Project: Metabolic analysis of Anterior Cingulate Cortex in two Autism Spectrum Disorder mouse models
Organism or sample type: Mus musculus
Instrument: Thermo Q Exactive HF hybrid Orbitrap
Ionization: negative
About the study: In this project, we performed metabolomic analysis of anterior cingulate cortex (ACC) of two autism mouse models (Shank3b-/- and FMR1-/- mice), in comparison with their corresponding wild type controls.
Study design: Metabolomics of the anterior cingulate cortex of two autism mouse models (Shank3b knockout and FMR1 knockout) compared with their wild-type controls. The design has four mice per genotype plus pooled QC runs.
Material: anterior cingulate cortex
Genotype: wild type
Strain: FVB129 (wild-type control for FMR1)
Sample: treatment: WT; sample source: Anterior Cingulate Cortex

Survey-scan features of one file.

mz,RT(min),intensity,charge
842.5938,15.56,6.9e5,1
888.5628,15.56,3.0e5,1
115.8983,15.56,2.3e5,-
866.5935,15.56,1.1e5,-
804.6146,15.58,3.5e5,-
745.3710,15.58,2.8e5,-
208.6329,15.58,1.0e5,-
311.2965,15.59,3.1e5,1
199.8515,15.59,1.0e5,-
850.5266,15.59,1.0e5,-
119.9247,15.59,1.0e5,-
427.3227,15.61,5.0e5,1
951.4709,15.61,4.7e5,1
409.2062,15.61,4.2e5,1
837.5417,15.61,4.0e5,-
415.3055,15.61,3.2e5,-
391.2837,15.61,2.4e5,-
414.3089,15.61,1.9e5,-
363.2889,15.61,1.9e5,-
857.6925,15.61,1.5e5,-
371.2975,15.61,1.2e5,-
760.5158,15.63,3.8e5,1
1064.0322,15.63,1.8e5,-
950.4718,15.63,1.7e5,-
746.3729,15.63,1.7e5,-
816.5791,15.63,1.4e5,-
934.4574,15.63,1.2e5,1
1091.4896,15.64,5.5e5,-
786.5073,15.64,2.9e5,1
848.5685,15.64,2.3e5,1
343.1408,15.66,3.3e5,-
931.4951,15.66,3.2e5,2
862.5626,15.66,3.0e5,1
1112.4946,15.66,2.1e5,2
794.5010,15.66,2.0e5,1
163.8407,15.66,1.6e5,-
165.8378,15.66,1.5e5,-
208.9219,15.66,1.4e5,-
217.8543,15.66,1.4e5,-
304.0530,15.66,1.3e5,-
736.5754,15.67,2.3e5,1
708.3512,15.67,1.9e5,-
709.0192,15.67,1.5e5,-
229.9429,15.67,1.5e5,-
143.9254,15.67,1.2e5,-
912.5763,15.69,5.9e5,1
932.4978,15.69,1.8e5,-
770.9255,15.71,3.3e5,2
800.9360,15.71,3.3e5,2
1113.4965,15.71,1.7e5,-
724.5308,15.71,1.4e5,1
1091.9901,15.72,5.7e5,2
1090.9889,15.72,3.2e5,-
1063.0289,15.72,2.8e5,2
764.3288,15.72,1.6e5,1
817.6455,15.72,1.3e5,1
933.5383,15.72,1.3e5,1
708.6847,15.74,1.8e5,-
814.5249,15.74,1.2e5,1
838.5223,15.74,1.1e5,-
703.5536,15.74,1.0e5,-
297.2805,15.77,8.9e5,1
779.9310,15.77,1.3e5,2
864.5436,15.77,1.1e5,-
335.2963,15.79,8.9e5,1
435.1340,15.79,1.4e5,-
809.9403,15.79,1.1e5,2
267.2698,15.80,1.8e5,-
401.3279,15.80,1.7e5,-
313.0791,15.80,9.8e4,-
805.6114,15.83,5.3e5,1
866.4678,15.83,2.0e5,1
846.5532,15.83,1.6e5,1
381.3168,15.83,1.6e5,-
115.9446,15.83,1.4e5,-
861.5476,15.83,1.3e5,-
191.6354,15.83,1.1e5,-
644.5040,15.85,5.5e5,1
797.5363,15.85,2.9e5,-
715.5766,15.85,1.7e5,-
775.5985,15.85,1.4e5,-
115.8996,15.87,1.3e5,-
838.5623,15.88,3.9e5,1
647.3310,15.88,3.1e5,-
762.5084,15.88,2.1e5,1
858.6682,15.88,1.6e5,1
798.6487,15.90,3.6e5,1
1256.9303,15.90,1.5e5,-
830.5932,15.90,1.5e5,-
931.5237,15.90,1.2e5,1
812.5076,15.90,1.0e5,-
732.5570,15.91,3.0e5,1
323.2962,15.91,2.4e5,-
198.1445,15.91,2.4e5,-
874.5807,15.91,1.8e5,1
798.5366,15.91,1.6e5,-
842.5546,15.91,1.3e5,-
729.4708,15.91,1.2e5,-
770.5361,15.91,1.2e5,-
792.1756,15.91,1.2e5,3
770.6152,15.91,1.0e5,-
778.5624,15.93,6.4e5,1
810.5311,15.93,4.5e5,1
718.5409,15.93,3.9e5,1
864.5059,15.93,3.1e5,1
648.3327,15.93,1.6e5,1
706.4808,15.93,1.2e5,-
610.4010,15.93,1.2e5,-
198.3955,15.93,1.1e5,-
488.2509,15.93,1.0e5,-
647.4673,15.94,8.0e5,1
906.5722,15.94,1.8e5,1
431.2190,15.94,1.3e5,-
896.5673,15.94,1.2e5,-
702.5118,15.94,1.1e5,-
880.5038,15.96,1.5e5,-
792.4901,15.96,1.3e5,-
361.3118,15.96,1.1e5,-
752.5635,15.96,1.1e5,1
888.5787,15.98,5.1e5,1
810.5791,15.98,3.3e5,-
822.6156,15.98,3.2e5,-
747.4982,15.98,2.7e5,1
872.5687,15.98,2.0e5,1
129.0214,15.98,1.1e5,-
687.4045,15.99,7.7e5,-
773.5369,15.99,1.4e5,-
786.5316,16.01,9.0e5,1
908.6057,16.01,3.4e5,1
878.5965,16.03,1.1e5,-
239.0341,16.03,1.0e5,-
688.4059,16.06,2.7e5,1
411.3852,16.06,1.1e5,-
396.3490,16.07,1.3e5,-
881.5218,16.09,3.3e5,-
896.6421,16.09,1.7e5,1
115.9234,16.09,1.5e5,-
465.3077,16.11,2.2e5,1
726.3106,16.11,1.2e5,-
457.2345,16.11,1.0e5,-
932.5871,16.12,2.6e5,1
155.0116,16.12,9.9e4,-
900.5984,16.14,3.0e5,1
671.3879,16.14,2.2e5,-
562.4231,16.14,1.8e5,-
822.5327,16.14,1.4e5,-
215.0053,16.14,1.4e5,-
771.4808,16.14,1.4e5,-
783.4031,16.14,1.1e5,-
201.9580,16.14,1.1e5,-
778.5056,16.14,1.1e5,-
611.4289,16.14,1.1e5,-
699.4985,16.15,7.7e5,1
757.3346,16.15,6.9e5,1
794.5485,16.15,6.2e5,1
641.3983,16.15,5.1e5,1
890.5250,16.15,4.2e5,1
700.3672,16.15,3.7e5,-
661.3593,16.15,2.8e5,1
665.3947,16.15,2.6e5,1
916.5935,16.15,2.5e5,1
723.4177,16.15,2.1e5,1
868.5723,16.15,1.9e5,-
725.3081,16.15,1.8e5,-
204.6543,16.15,1.8e5,-
604.4312,16.15,1.7e5,-
856.6096,16.15,1.6e5,1
819.6867,16.15,1.5e5,-
739.3960,16.15,1.4e5,1
313.0791,16.15,1.3e5,-
679.4090,16.15,1.2e5,-
759.3883,16.15,1.2e5,1
302.2929,16.15,1.2e5,-
453.1993,16.15,1.0e5,-
593.4107,16.17,6.8e5,1
487.1687,16.17,5.7e5,1
758.5723,16.17,5.5e5,1
204.6482,16.17,4.8e5,2
204.8992,16.17,2.3e5,-
182.9790,16.17,2.0e5,-
654.4147,16.17,1.5e5,1
714.3812,16.17,1.2e5,-
798.5302,16.17,1.1e5,-
744.5568,16.18,6.5e5,1
561.4205,16.18,4.2e5,-
864.5778,16.18,3.8e5,1
697.4223,16.18,2.4e5,1
732.4956,16.18,2.4e5,1
239.0602,16.18,2.2e5,-
989.5397,16.18,2.1e5,1
755.4856,16.18,1.9e5,1
818.1551,16.18,1.9e5,1
200.9896,16.18,1.9e5,-
728.5265,16.18,1.8e5,-
591.4134,16.18,1.6e5,-
649.4357,16.18,1.4e5,-
711.4376,16.18,1.0e5,-
640.4004,16.20,1.0e6,-
851.5953,16.20,7.3e5,1
699.3657,16.20,6.1e5,-
